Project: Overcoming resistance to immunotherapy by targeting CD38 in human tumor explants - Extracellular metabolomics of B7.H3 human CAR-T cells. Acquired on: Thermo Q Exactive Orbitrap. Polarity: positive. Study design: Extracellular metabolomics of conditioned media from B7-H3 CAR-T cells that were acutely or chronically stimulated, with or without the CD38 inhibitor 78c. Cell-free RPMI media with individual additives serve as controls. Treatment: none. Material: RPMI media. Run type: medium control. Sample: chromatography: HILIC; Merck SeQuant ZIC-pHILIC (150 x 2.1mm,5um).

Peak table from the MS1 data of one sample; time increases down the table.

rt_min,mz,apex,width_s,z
17.70,519.839,8.0e5,17,-
17.70,561.829,7.9e5,22,-
17.70,793.766,7.9e5,13,-
17.70,897.758,6.8e5,26,-
17.70,168.954,6.3e5,31,-
17.70,823.295,6.2e5,12,2
17.70,926.785,6.0e5,14,-
17.70,739.314,5.9e5,16,2
17.70,784.736,4.9e5,15,-
17.70,822.742,4.6e5,28,-
17.70,423.880,4.1e5,12,-
17.72,694.848,2.9e6,25,1
17.72,968.777,2.7e6,22,-
17.72,833.786,2.0e6,18,1
17.72,727.821,1.9e6,18,-
17.72,665.821,1.9e6,17,-
17.72,853.794,1.8e6,21,-
17.72,718.802,1.7e6,21,-
17.72,464.859,1.7e6,26,-
17.72,685.829,1.6e6,23,-
17.72,932.704,1.3e6,24,-
17.72,612.838,1.2e6,23,-
17.72,605.793,1.2e6,13,-
17.72,643.839,1.0e6,22,-
17.72,948.766,9.8e5,21,-
17.72,848.720,9.6e5,18,-
17.72,866.726,9.2e5,25,-
17.72,320.904,8.9e5,10,-
17.72,292.921,8.4e5,24,-
17.72,824.766,7.2e5,16,-
17.72,539.848,6.7e5,24,-
17.72,959.758,5.9e5,18,-
17.72,939.750,5.8e5,18,-
17.72,442.901,4.7e5,28,-
17.72,750.803,4.0e5,12,-
17.72,708.313,3.8e5,16,-
17.72,75.201,3.6e5,25,-
17.74,499.827,2.4e6,6,-
17.74,466.841,2.1e6,5,-
17.74,572.805,1.2e6,15,-
17.76,826.740,2.8e6,24,-
17.76,864.785,1.8e6,23,-
17.76,875.776,1.6e6,21,-
17.76,802.784,1.3e6,22,-
17.76,886.766,1.2e6,14,-
17.76,842.802,1.1e6,17,-
17.76,554.815,1.1e6,26,-
17.76,358.918,1.1e6,17,-
17.76,687.802,1.0e6,22,-
17.76,758.820,9.5e5,18,-
17.76,625.787,8.4e5,15,-
17.76,674.838,8.2e5,16,-
17.76,667.793,7.8e5,24,-
17.76,862.812,7.7e5,18,-
17.76,404.887,7.6e5,24,-
17.76,488.869,6.4e5,25,-
17.76,601.847,6.2e5,25,-
17.76,527.887,5.1e5,25,-
17.76,845.778,4.7e5,16,-
17.76,234.823,4.3e5,28,-
17.76,888.742,4.3e5,26,-
17.76,72.758,4.1e5,26,-
17.78,128.915,1.8e6,17,-
17.78,813.776,1.4e6,17,-
17.78,771.785,1.2e6,23,-
17.78,623.829,1.2e6,24,-
17.78,990.759,8.7e5,26,-
17.78,594.805,8.0e5,18,-
17.78,751.774,7.4e5,13,-
17.78,510.852,6.0e5,25,-
17.78,634.851,5.2e5,17,-
17.78,248.931,4.5e5,31,-
17.78,969.779,4.1e5,17,-
17.80,128.960,2.6e6,18,-
17.80,234.905,1.6e6,33,-
17.80,707.811,1.3e6,25,-
17.80,234.927,1.2e6,30,-
17.80,274.923,1.2e6,29,-
17.80,104.008,5.7e5,28,-
17.80,762.765,5.5e5,18,-
17.80,865.286,4.4e5,21,-
17.80,235.014,3.9e5,17,-
17.82,382.879,1.9e6,28,-
17.82,128.962,1.2e6,26,-
17.82,870.703,9.0e5,9,-
17.82,740.784,7.5e5,23,-
17.82,750.304,6.4e5,21,-
17.82,812.805,4.7e5,11,-
17.82,466.888,4.3e5,31,-
17.82,435.855,3.8e5,15,-
17.82,731.754,3.7e5,11,-
17.84,950.739,8.5e5,24,-
17.84,583.811,6.3e5,20,-
17.84,504.850,6.1e5,23,-
17.84,834.285,5.3e5,5,-
17.84,186.944,4.3e5,21,-
17.86,895.786,1.1e6,24,-
17.86,106.972,9.3e5,15,-
17.86,234.902,5.9e5,22,-
17.86,550.871,4.7e5,25,-
17.86,770.313,4.1e5,21,-
17.86,835.758,3.9e5,25,-
17.88,234.930,1.6e6,33,-
17.88,700.797,5.4e5,23,-
17.88,359.896,5.2e5,29,-
17.88,407.189,4.6e5,16,-
17.88,302.905,4.2e5,15,-
17.88,243.288,4.0e5,13,-
17.90,128.950,3.5e6,11,-
17.90,337.172,1.1e6,13,-
17.90,186.912,7.5e5,7,-
17.90,332.869,5.5e5,11,-
17.90,226.905,4.5e5,9,-
17.90,792.295,3.6e5,7,-
17.91,128.993,1.5e6,13,-
17.95,582.274,2.3e6,57,-
17.95,78.956,1.3e6,5,-
17.95,168.939,5.1e5,25,-
18.01,608.777,1.4e6,9,-
18.01,692.785,1.1e6,10,-
18.01,714.767,7.8e5,11,-
18.01,838.768,6.3e5,11,-
18.01,900.769,4.7e5,8,-
18.01,780.713,4.2e5,10,-
18.01,842.712,3.9e5,8,-
18.03,568.785,2.8e6,10,1
18.03,608.803,1.5e6,9,-
18.03,546.804,1.5e6,11,-
18.03,674.748,1.2e6,8,-
18.03,630.785,1.1e6,10,-
18.03,652.767,1.0e6,9,-
18.03,436.841,9.2e5,11,-
18.03,732.804,8.8e5,9,-
18.03,736.749,7.1e5,9,-
18.03,798.749,6.3e5,9,-
18.03,144.921,5.3e5,8,-
18.03,820.731,4.5e5,11,-
18.05,502.813,3.3e6,10,1
18.05,440.839,2.8e6,10,-
18.05,586.822,1.7e6,9,-
18.05,670.804,1.4e6,10,-
18.05,330.877,1.3e6,12,-
18.05,648.822,1.2e6,10,-
18.05,754.785,8.5e5,8,-
18.05,816.787,6.1e5,9,-
18.05,776.767,4.3e5,10,-
18.05,180.964,4.2e5,28,-
18.05,922.751,4.1e5,9,-
18.07,224.913,2.9e6,13,-
18.07,524.822,2.3e6,10,-
18.07,502.839,2.2e6,10,-
18.07,480.857,1.9e6,10,-
18.07,186.918,1.5e6,12,-
18.07,542.858,1.4e6,10,-
18.07,564.839,1.3e6,9,-
18.07,748.776,6.1e5,7,-
18.07,710.821,3.7e5,9,-
18.07,626.839,3.6e5,11,-
18.09,268.902,2.4e6,13,-
18.09,518.787,1.7e6,9,-
18.09,312.892,1.6e6,12,-
18.09,584.759,1.5e6,8,-
18.09,540.795,8.7e5,9,-
18.09,496.831,8.6e5,12,-
18.09,686.777,8.5e5,8,-
18.09,374.866,8.0e5,12,-
18.09,562.777,7.7e5,9,-
18.09,602.796,6.5e5,10,-
18.09,646.759,6.3e5,10,-
18.09,624.777,6.2e5,8,-
18.09,708.759,5.9e5,8,-
18.09,690.723,4.3e5,10,-
18.09,770.759,4.2e5,9,-
18.09,140.972,4.1e5,23,-
18.11,478.795,3.5e6,9,1
18.11,434.831,1.6e6,10,1
18.11,456.813,1.4e6,10,-
18.11,128.950,1.2e6,6,-
18.11,228.910,8.6e5,13,-
18.11,580.814,7.7e5,10,-
18.11,558.832,7.7e5,12,-
18.11,664.796,5.6e5,12,-
18.11,624.750,4.6e5,10,-
18.11,668.742,4.3e5,8,-
18.11,730.742,3.8e5,10,-
18.12,428.797,2.2e6,13,-
18.12,518.813,8.8e5,10,-
18.12,600.733,8.3e5,9,-
18.12,328.866,7.7e5,12,-
18.12,430.795,4.5e5,13,-
18.12,578.751,4.4e5,10,-
18.12,596.788,4.4e5,13,-
18.12,556.769,4.4e5,9,-
18.12,346.851,4.3e5,13,-
18.12,618.768,4.2e5,9,-
18.12,662.733,3.7e5,8,-
18.12,640.751,3.7e5,10,-
18.14,350.848,2.5e6,12,1
18.14,284.876,7.6e5,14,-
18.14,240.886,5.7e5,15,-
18.14,702.751,4.5e5,8,-
18.14,574.805,4.5e5,13,-
18.16,388.804,3.0e6,13,-
18.16,494.769,1.6e6,12,-
18.16,366.822,1.1e6,13,-
18.16,450.805,9.0e5,12,-
18.16,144.923,9.0e5,7,-
18.16,80.954,8.5e5,16,-
18.16,390.802,7.2e5,13,-
18.16,534.761,7.0e5,10,-
18.16,512.806,5.4e5,10,-
18.16,534.787,4.7e5,12,-
18.16,244.884,4.0e5,15,-
18.18,202.892,1.1e6,14,-
18.18,472.787,7.0e5,13,-
18.18,550.736,3.6e5,10,-
18.20,466.779,4.6e5,9,-
18.20,344.840,4.2e5,14,-
18.22,338.806,1.7e6,15,-
18.22,404.778,1.4e6,9,-
18.22,324.830,1.1e6,13,-
18.22,444.771,9.3e5,10,-
18.22,510.743,8.3e5,10,-
18.22,488.761,3.9e5,10,-
18.24,118.086,3.0e6,17,-
18.24,216.868,2.1e6,15,-
18.24,298.814,2.1e6,13,-
18.24,96.928,1.0e6,21,-
18.24,382.796,6.6e5,16,-
18.24,300.812,6.5e5,13,-
18.24,144.934,5.1e5,10,-
18.24,218.866,4.9e5,15,-
18.24,526.717,4.2e5,20,-
18.24,406.776,3.9e5,9,-
18.24,354.780,3.7e5,15,-
18.24,340.804,3.7e5,16,-
18.24,428.821,3.6e5,12,-
18.24,420.752,3.5e5,19,-
18.28,83.060,2.8e6,5,-
18.28,128.071,2.6e6,121,1
18.28,105.042,1.9e6,6,-
18.28,79.990,8.1e5,6,-
18.28,380.875,6.9e5,6,-
18.28,74.060,5.5e5,5,-
18.28,81.045,3.6e5,12,-
18.32,130.050,1.4e6,5,-
18.32,147.076,7.0e5,7,-
18.32,132.077,6.9e5,5,-
18.32,101.071,3.8e5,6,-
18.34,348.662,3.6e5,23,2
18.40,250.051,2.3e6,35,-
18.42,210.089,5.7e5,33,-
18.47,360.170,1.4e6,26,-
18.53,360.671,4.1e5,25,2
18.57,129.066,4.5e5,95,-
18.69,544.248,5.5e5,43,1
18.75,263.146,2.6e6,74,1
18.87,130.159,2.5e6,53,-
18.91,124.087,3.4e6,5,-
18.95,172.133,2.4e6,100,-
18.95,126.055,8.0e5,128,-
18.95,125.071,5.0e5,119,-
18.95,168.139,4.7e5,102,-
18.95,194.115,3.6e5,35,-
18.97,88.076,1.2e6,53,-
18.97,74.097,7.9e5,54,-
18.97,149.024,6.8e5,110,1
18.97,158.154,6.2e5,118,1
18.97,109.101,4.3e5,72,-
18.97,130.086,3.7e5,106,-
19.03,128.107,3.7e5,74,-
19.05,98.071,5.2e5,7,-
19.05,186.944,5.1e5,41,-
19.05,122.006,4.2e5,5,-
19.09,290.124,1.6e6,100,1
19.09,200.201,6.1e5,119,-
19.09,272.113,4.5e5,87,1
19.13,391.285,1.2e6,129,-
19.13,343.647,7.5e5,32,-
19.13,600.285,7.0e5,50,1
19.13,228.196,5.1e5,102,-
19.25,380.875,4.8e5,5,-
19.33,343.145,2.5e6,32,1
19.41,130.159,2.9e6,66,-
19.41,340.882,2.4e6,5,-
19.41,380.875,1.7e6,5,-
19.41,202.217,1.6e6,122,-
19.41,446.847,1.1e6,6,-
19.41,356.856,4.3e5,5,-
19.41,208.939,4.3e5,6,-
19.41,402.883,3.8e5,5,-
19.41,424.865,3.8e5,6,-
19.41,396.849,3.7e5,8,-
19.43,90.092,5.3e5,5,-
19.45,144.982,3.8e5,73,-
19.59,222.109,1.7e6,19,1
19.63,301.147,5.5e5,13,2
19.69,143.040,1.6e6,48,-
19.69,156.077,1.4e6,84,1
19.69,194.085,5.4e5,97,-
19.69,158.093,3.6e5,13,-
19.71,171.113,3.4e6,102,-
19.71,239.139,1.5e6,93,-
19.71,162.076,1.0e6,130,-
19.71,176.092,8.2e5,108,-
19.71,144.066,7.3e5,108,1
19.71,176.123,5.5e5,73,-
19.71,132.077,3.7e5,5,-
19.79,122.006,4.8e5,5,-
19.79,120.972,3.6e5,5,-
19.83,104.071,1.2e6,29,1
19.87,214.091,7.0e5,97,-
19.87,190.108,5.1e5,66,-
19.87,337.172,3.6e5,16,1
19.89,213.099,1.1e6,66,-
19.89,222.128,7.9e5,16,-
19.89,374.904,5.6e5,29,-
19.89,119.040,4.9e5,48,-
19.89,198.001,4.0e5,66,-
19.89,296.926,4.0e5,16,-
19.89,351.938,3.8e5,16,1
19.91,197.017,4.8e5,48,-
19.93,123.041,3.1e6,11,1
19.93,164.067,1.2e6,16,-
19.93,141.051,6.2e5,8,-
19.93,122.007,4.9e5,5,-
19.93,101.071,3.7e5,5,-
19.95,300.646,2.1e6,29,-
19.95,114.092,1.7e6,29,1
19.95,152.048,7.4e5,102,-
19.95,202.181,5.6e5,117,-
19.95,194.118,4.0e5,16,-
19.99,98.071,1.2e6,6,-
19.99,147.077,6.7e5,8,-
